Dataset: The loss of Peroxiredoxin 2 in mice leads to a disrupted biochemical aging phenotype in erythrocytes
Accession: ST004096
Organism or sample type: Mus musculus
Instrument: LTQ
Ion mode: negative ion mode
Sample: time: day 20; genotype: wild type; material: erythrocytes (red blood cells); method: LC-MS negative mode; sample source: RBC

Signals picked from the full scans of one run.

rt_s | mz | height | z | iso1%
323 | 890.7 | 2.3e3 | - | -
324 | 820.3 | 1.4e4 | - | -
324 | 773.6 | 1.4e4 | - | -
324 | 389.2 | 1.3e4 | - | -
324 | 620.6 | 1.3e4 | - | -
324 | 416.3 | 9.8e3 | - | -
324 | 488.5 | 6.9e3 | - | -
324 | 206.3 | 6.1e3 | - | -
324 | 487.2 | 6.0e3 | - | -
324 | 494.5 | 5.6e3 | - | -
324 | 522.5 | 4.8e3 | - | -
324 | 394.8 | 3.9e3 | - | -
324 | 496.3 | 1.3e4 | - | -
324 | 391.4 | 1.1e4 | - | -
324 | 393.3 | 9.5e3 | - | -
324 | 308.4 | 7.0e3 | - | -
324 | 176.2 | 6.9e3 | - | -
324 | 878.1 | 6.4e3 | - | -
324 | 442.8 | 6.0e3 | - | -
324 | 434.4 | 5.5e3 | - | -
324 | 610.4 | 5.0e3 | - | -
324 | 631.4 | 4.3e3 | - | -
324 | 607.7 | 3.8e3 | - | -
324 | 586.0 | 3.2e3 | - | -
324 | 202.2 | 3.2e3 | - | -
325 | 591.6 | 7.5e3 | - | -
325 | 652.5 | 5.7e3 | - | -
325 | 554.6 | 5.0e3 | - | -
325 | 778.5 | 4.3e3 | - | -
325 | 451.4 | 1.3e4 | - | -
325 | 513.4 | 1.2e4 | - | -
325 | 638.1 | 1.1e4 | - | -
325 | 411.4 | 9.7e3 | - | -
325 | 235.3 | 9.7e3 | - | -
325 | 413.8 | 9.6e3 | - | -
325 | 419.6 | 9.0e3 | - | -
325 | 499.3 | 8.7e3 | - | -
325 | 464.6 | 7.7e3 | - | -
325 | 524.5 | 6.0e3 | - | -
325 | 667.9 | 5.8e3 | - | -
325 | 704.7 | 5.6e3 | - | -
325 | 630.3 | 5.5e3 | - | -
325 | 531.4 | 5.3e3 | - | -
325 | 563.5 | 4.5e3 | - | -
325 | 805.2 | 4.2e3 | - | -
325 | 844.3 | 3.6e3 | - | -
325 | 532.5 | 3.5e3 | - | -
325 | 350.2 | 1.4e4 | - | -
325 | 342.6 | 1.2e4 | - | -
325 | 606.2 | 1.1e4 | - | -
325 | 633.6 | 9.1e3 | - | -
325 | 516.4 | 5.5e3 | - | -
325 | 848.8 | 5.4e3 | - | -
325 | 458.2 | 5.3e3 | - | -
325 | 604.3 | 4.5e3 | - | -
325 | 678.7 | 4.0e3 | - | -
325 | 462.5 | 3.9e3 | - | -
326 | 642.1 | 1.2e4 | - | -
326 | 414.8 | 1.2e4 | - | -
326 | 792.5 | 1.1e4 | - | -
326 | 432.2 | 1.0e4 | - | -
326 | 590.6 | 9.2e3 | - | -
326 | 693.6 | 9.2e3 | - | -
326 | 682.4 | 9.1e3 | - | -
326 | 498.3 | 7.2e3 | - | -
326 | 463.5 | 7.1e3 | - | -
326 | 860.5 | 6.8e3 | 1 | 65
326 | 385.2 | 6.6e3 | - | -
326 | 444.2 | 5.7e3 | - | -
326 | 118.2 | 4.6e3 | - | -
326 | 608.7 | 4.5e3 | - | -
326 | 698.5 | 4.4e3 | - | -
326 | 321.4 | 1.4e4 | - | -
326 | 440.3 | 1.3e4 | - | -
326 | 449.3 | 8.9e3 | - | -
326 | 870.1 | 6.8e3 | - | -
326 | 549.0 | 6.3e3 | - | -
326 | 658.2 | 5.6e3 | - | -
326 | 695.7 | 5.1e3 | - | -
326 | 192.2 | 5.0e3 | - | -
326 | 714.5 | 4.2e3 | - | -
326 | 503.2 | 3.9e3 | - | -
326 | 337.4 | 1.2e4 | - | -
326 | 442.4 | 1.2e4 | - | -
326 | 721.6 | 9.9e3 | - | -
326 | 852.6 | 6.5e3 | - | -
326 | 563.0 | 4.1e3 | - | -
326 | 788.3 | 3.8e3 | - | -
327 | 635.7 | 1.3e4 | - | -
327 | 632.6 | 1.3e4 | - | -
327 | 387.2 | 1.2e4 | - | -
327 | 290.5 | 9.4e3 | - | -
327 | 857.6 | 7.2e3 | - | -
327 | 430.3 | 5.5e3 | - | -
327 | 898.7 | 5.0e3 | - | -
327 | 903.4 | 3.5e3 | - | -
327 | 216.4 | 6.5e3 | - | -
327 | 408.7 | 6.4e3 | - | -
327 | 723.6 | 6.3e3 | - | -
327 | 733.8 | 5.3e3 | - | -
327 | 553.2 | 4.7e3 | - | -
327 | 573.5 | 4.1e3 | - | -
327 | 752.7 | 3.8e3 | - | -
328 | 415.2 | 1.4e4 | - | -
328 | 650.6 | 1.3e4 | - | -
328 | 438.0 | 9.1e3 | - | -
328 | 314.3 | 7.9e3 | - | -
328 | 883.1 | 7.6e3 | - | -
328 | 421.5 | 6.7e3 | - | -
328 | 894.4 | 4.8e3 | - | -
328 | 770.5 | 4.5e3 | - | -
328 | 803.7 | 3.3e3 | - | -
328 | 374.3 | 1.2e4 | - | -
328 | 795.1 | 1.2e4 | - | -
328 | 356.6 | 1.0e4 | - | -
328 | 382.4 | 1.0e4 | - | -
328 | 212.1 | 9.4e3 | - | -
328 | 454.4 | 9.2e3 | - | -
328 | 413.1 | 6.6e3 | - | -
328 | 451.6 | 6.5e3 | - | -
328 | 237.3 | 6.4e3 | - | -
328 | 920.4 | 3.8e3 | - | -
328 | 670.4 | 3.2e3 | - | -
328 | 672.0 | 2.6e3 | - | -
328 | 230.2 | 1.0e4 | - | -
328 | 477.4 | 9.4e3 | - | -
328 | 388.3 | 9.2e3 | - | -
328 | 422.6 | 8.2e3 | - | -
328 | 549.5 | 7.3e3 | - | -
328 | 276.5 | 6.9e3 | - | -
328 | 701.6 | 6.3e3 | - | -
328 | 507.8 | 5.4e3 | - | -
328 | 688.9 | 4.6e3 | - | -
328 | 275.1 | 4.2e3 | - | -
329 | 274.2 | 1.2e4 | - | -
329 | 762.6 | 7.7e3 | - | -
329 | 463.8 | 7.0e3 | - | -
329 | 453.6 | 6.7e3 | - | -
329 | 879.4 | 6.2e3 | - | -
329 | 567.6 | 6.1e3 | - | -
329 | 585.2 | 6.0e3 | - | -
329 | 918.7 | 5.8e3 | - | -
329 | 934.2 | 5.6e3 | - | -
329 | 471.1 | 5.1e3 | - | -
329 | 602.8 | 4.8e3 | - | -
329 | 594.7 | 4.2e3 | - | -
329 | 362.4 | 4.0e3 | - | -
329 | 684.1 | 3.2e3 | - | -
329 | 598.0 | 1.4e4 | - | -
329 | 821.5 | 1.2e4 | - | -
329 | 398.5 | 1.1e4 | - | -
329 | 174.3 | 1.1e4 | - | -
329 | 919.3 | 9.0e3 | - | -
329 | 709.0 | 8.9e3 | - | -
329 | 666.6 | 8.7e3 | - | -
329 | 428.3 | 8.5e3 | - | -
329 | 529.3 | 8.4e3 | 1 | 49
329 | 702.6 | 8.4e3 | - | -
329 | 691.7 | 7.2e3 | 1 | 64
329 | 871.2 | 7.2e3 | - | -
329 | 812.5 | 6.2e3 | - | -
329 | 566.7 | 5.6e3 | - | -
329 | 369.5 | 5.1e3 | - | -
329 | 389.5 | 5.1e3 | - | -
329 | 690.5 | 4.9e3 | - | -
329 | 562.7 | 4.8e3 | - | -
329 | 916.2 | 4.2e3 | - | -
329 | 557.4 | 4.2e3 | - | -
329 | 888.0 | 4.1e3 | - | -
329 | 618.6 | 4.1e3 | - | -
329 | 743.8 | 4.0e3 | - | -
330 | 804.7 | 1.3e4 | 1 | 65
330 | 334.5 | 1.1e4 | - | -
330 | 731.7 | 1.0e4 | - | -
330 | 390.8 | 9.2e3 | - | -
330 | 433.4 | 8.6e3 | - | -
330 | 505.6 | 7.6e3 | - | -
330 | 142.3 | 7.1e3 | - | -
330 | 776.6 | 7.1e3 | - | -
330 | 210.2 | 7.0e3 | - | -
330 | 845.9 | 6.6e3 | - | -
330 | 240.3 | 6.2e3 | - | -
330 | 533.7 | 5.8e3 | - | -
330 | 894.6 | 5.5e3 | - | -
330 | 436.7 | 4.5e3 | - | -
330 | 336.3 | 3.6e3 | - | -
330 | 466.3 | 1.0e4 | - | -
330 | 852.3 | 8.0e3 | - | -
330 | 902.3 | 7.4e3 | - | -
330 | 494.4 | 5.7e3 | - | -
330 | 683.0 | 5.4e3 | - | -
330 | 868.2 | 4.7e3 | - | -
330 | 118.2 | 5.1e3 | - | -
330 | 872.3 | 4.1e3 | - | -
330 | 613.6 | 3.7e3 | - | -
330 | 508.1 | 3.6e3 | - | -
331 | 356.4 | 1.4e4 | - | -
331 | 419.3 | 8.7e3 | - | -
331 | 627.4 | 7.4e3 | - | -
331 | 433.5 | 6.8e3 | - | -
331 | 563.8 | 5.8e3 | - | -
331 | 584.3 | 4.2e3 | - | -
331 | 596.5 | 3.7e3 | - | -
331 | 397.3 | 1.2e4 | - | -
331 | 414.6 | 1.2e4 | - | -
331 | 400.1 | 1.0e4 | - | -
331 | 485.4 | 8.4e3 | - | -
331 | 593.8 | 7.7e3 | - | -
331 | 675.7 | 5.9e3 | - | -
331 | 275.3 | 5.8e3 | - | -
331 | 495.8 | 4.6e3 | - | -
331 | 823.2 | 4.0e3 | - | -
331 | 545.5 | 3.7e3 | - | -
331 | 796.0 | 3.4e3 | - | -
331 | 648.7 | 1.4e4 | 1 | 47
331 | 374.7 | 1.1e4 | - | -
331 | 507.2 | 9.8e3 | - | -
331 | 411.3 | 7.7e3 | - | -
331 | 376.4 | 7.4e3 | - | -
331 | 604.6 | 6.7e3 | - | -
331 | 370.3 | 6.1e3 | - | -
331 | 484.9 | 5.8e3 | - | -
331 | 844.3 | 5.6e3 | - | -
331 | 512.6 | 5.2e3 | - | -
331 | 606.6 | 5.1e3 | - | -
331 | 779.6 | 5.1e3 | - | -
331 | 618.2 | 5.1e3 | - | -
331 | 464.7 | 4.8e3 | - | -
331 | 542.4 | 4.8e3 | - | -
331 | 679.1 | 3.8e3 | - | -
331 | 578.5 | 2.4e3 | - | -
332 | 310.7 | 1.3e4 | - | -
332 | 645.6 | 1.1e4 | - | -
332 | 369.1 | 9.0e3 | - | -
332 | 413.1 | 8.3e3 | - | -
332 | 138.2 | 8.3e3 | - | -
332 | 170.2 | 7.3e3 | - | -
332 | 272.3 | 5.4e3 | - | -
332 | 454.5 | 5.1e3 | - | -
332 | 498.3 | 5.1e3 | - | -
332 | 546.2 | 5.1e3 | - | -
332 | 691.2 | 4.6e3 | - | -
332 | 706.6 | 4.4e3 | - | -
332 | 653.6 | 3.0e3 | - | -
332 | 341.3 | 1.2e4 | - | -
332 | 884.5 | 1.0e4 | - | -
332 | 519.6 | 8.9e3 | - | -
332 | 522.8 | 7.8e3 | - | -
332 | 796.5 | 6.5e3 | - | -
332 | 426.5 | 6.5e3 | - | -
332 | 580.0 | 5.7e3 | - | -
332 | 744.6 | 5.3e3 | - | -
332 | 497.3 | 5.2e3 | - | -
332 | 707.5 | 4.6e3 | - | -
332 | 528.4 | 4.3e3 | - | -
332 | 202.2 | 4.2e3 | - | -
332 | 543.5 | 4.2e3 | - | -
332 | 511.3 | 3.7e3 | - | -
333 | 348.4 | 1.2e4 | - | -
333 | 455.4 | 7.1e3 | - | -
333 | 463.3 | 7.0e3 | - | -
333 | 100.2 | 6.5e3 | - | -
333 | 443.4 | 6.3e3 | - | -
333 | 804.4 | 6.3e3 | - | -
333 | 887.5 | 5.8e3 | - | -
333 | 391.4 | 5.5e3 | - | -
333 | 905.6 | 5.2e3 | - | -
333 | 732.6 | 4.3e3 | - | -
333 | 879.5 | 3.8e3 | - | -
333 | 901.3 | 3.4e3 | - | -
333 | 838.5 | 2.8e3 | - | -
333 | 119.1 | 1.2e4 | - | -
333 | 693.9 | 1.1e4 | - | -
333 | 178.2 | 9.1e3 | - | -
333 | 680.4 | 8.6e3 | - | -
333 | 689.0 | 7.1e3 | - | -
333 | 775.6 | 5.9e3 | - | -
333 | 555.5 | 4.4e3 | - | -
333 | 715.8 | 2.9e3 | - | -
333 | 307.3 | 1.4e4 | - | -
333 | 456.4 | 9.0e3 | - | -
333 | 661.7 | 8.1e3 | - | -
333 | 904.2 | 7.6e3 | - | -
333 | 308.4 | 7.1e3 | - | -
333 | 640.6 | 6.1e3 | - | -
333 | 680.0 | 5.8e3 | - | -
333 | 507.6 | 5.6e3 | - | -
333 | 656.6 | 4.1e3 | - | -
334 | 401.2 | 1.4e4 | - | -
334 | 663.1 | 1.3e4 | - | -
334 | 662.0 | 9.5e3 | - | -
334 | 607.3 | 4.4e3 | - | -
334 | 595.3 | 4.3e3 | - | -
334 | 274.3 | 4.2e3 | - | -
334 | 263.2 | 3.9e3 | - | -
334 | 525.3 | 1.1e4 | - | -
334 | 237.2 | 6.2e3 | - | -
334 | 846.4 | 6.2e3 | - | -
334 | 114.2 | 5.5e3 | - | -
334 | 504.3 | 4.1e3 | - | -
334 | 743.5 | 3.9e3 | - | -
334 | 662.7 | 1.3e4 | - | -
334 | 460.7 | 1.3e4 | - | -
334 | 817.6 | 7.3e3 | - | -
334 | 377.4 | 6.9e3 | - | -
334 | 294.2 | 6.8e3 | - | -
335 | 130.2 | 9.7e3 | - | -
335 | 566.5 | 9.3e3 | - | -
335 | 870.4 | 8.7e3 | - | -
335 | 358.3 | 8.3e3 | - | -
335 | 384.2 | 4.5e3 | - | -
335 | 730.5 | 3.3e3 | - | -
335 | 493.4 | 9.0e3 | - | -
335 | 388.7 | 7.3e3 | - | -
335 | 180.1 | 7.2e3 | - | -
335 | 842.4 | 6.4e3 | - | -
335 | 690.0 | 6.0e3 | - | -
335 | 437.4 | 5.5e3 | - | -
335 | 752.6 | 4.4e3 | - | -
335 | 217.2 | 4.2e3 | - | -
336 | 538.6 | 1.2e4 | - | -
336 | 252.4 | 1.2e4 | - | -
336 | 599.4 | 1.1e4 | - | -
336 | 664.6 | 1.1e4 | - | -
336 | 690.5 | 4.6e3 | - | -
336 | 691.4 | 1.4e4 | - | -
336 | 940.5 | 1.0e4 | - | -
336 | 162.2 | 9.8e3 | - | -
337 | 588.3 | 1.4e4 | - | -
337 | 650.7 | 1.4e4 | 1 | 63
337 | 878.4 | 1.2e4 | - | -
337 | 272.4 | 1.2e4 | - | -
337 | 784.5 | 1.1e4 | - | -
337 | 197.2 | 1.1e4 | - | -
337 | 392.9 | 9.1e3 | - | -
337 | 674.5 | 8.4e3 | - | -
337 | 845.3 | 7.8e3 | - | -
337 | 521.2 | 4.6e3 | - | -
337 | 574.4 | 1.3e4 | - | -
337 | 632.4 | 1.2e4 | - | -
337 | 177.1 | 1.1e4 | - | -
337 | 438.4 | 1.1e4 | - | -
337 | 721.2 | 1.0e4 | - | -
337 | 506.5 | 9.8e3 | - | -
337 | 594.0 | 9.2e3 | - | -
337 | 454.9 | 8.8e3 | - | -
337 | 779.7 | 6.7e3 | - | -
337 | 236.3 | 5.3e3 | - | -
337 | 659.0 | 1.4e4 | - | -
337 | 342.7 | 1.4e4 | - | -
337 | 505.3 | 1.3e4 | - | -
337 | 224.2 | 1.2e4 | - | -
337 | 401.5 | 1.2e4 | - | -
337 | 828.6 | 1.2e4 | - | -
337 | 671.4 | 9.4e3 | 1 | 60
337 | 261.3 | 8.9e3 | - | -
337 | 504.5 | 7.7e3 | - | -
337 | 627.2 | 7.5e3 | - | -
337 | 436.3 | 7.0e3 | - | -
337 | 301.6 | 6.3e3 | - | -
337 | 527.9 | 5.5e3 | - | -
337 | 845.7 | 5.1e3 | - | -
338 | 132.1 | 1.4e4 | - | -
338 | 465.2 | 1.4e4 | - | -
338 | 244.3 | 1.4e4 | - | -
338 | 201.2 | 1.3e4 | - | -
338 | 168.2 | 1.3e4 | - | -
338 | 408.4 | 1.3e4 | - | -
338 | 787.9 | 1.2e4 | - | -
338 | 512.2 | 1.2e4 | - | -
338 | 139.2 | 1.2e4 | - | -
338 | 141.1 | 1.1e4 | - | -
338 | 480.4 | 1.0e4 | - | -
338 | 337.2 | 9.4e3 | - | -
338 | 537.4 | 9.1e3 | - | -
338 | 618.5 | 9.0e3 | - | -
338 | 467.5 | 9.0e3 | - | -
338 | 556.4 | 6.6e3 | - | -
338 | 785.4 | 4.7e3 | - | -
338 | 710.5 | 4.6e3 | - | -
338 | 475.5 | 1.4e4 | - | -
338 | 420.2 | 1.2e4 | - | -
338 | 871.5 | 1.0e4 | - | -
338 | 742.6 | 1.0e4 | - | -
338 | 858.5 | 9.4e3 | - | -
338 | 108.2 | 7.4e3 | - | -
338 | 429.3 | 6.7e3 | - | -
338 | 487.3 | 6.5e3 | - | -
338 | 736.9 | 4.6e3 | - | -
338 | 569.9 | 1.3e4 | - | -
338 | 861.3 | 1.2e4 | - | -
338 | 193.2 | 1.1e4 | - | -
338 | 796.4 | 9.2e3 | - | -
338 | 194.1 | 8.3e3 | - | -
338 | 456.4 | 8.3e3 | - | -
338 | 264.4 | 7.5e3 | - | -
338 | 510.5 | 5.4e3 | - | -
339 | 395.4 | 1.4e4 | - | -
339 | 302.7 | 1.4e4 | - | -
339 | 730.3 | 8.6e3 | - | -
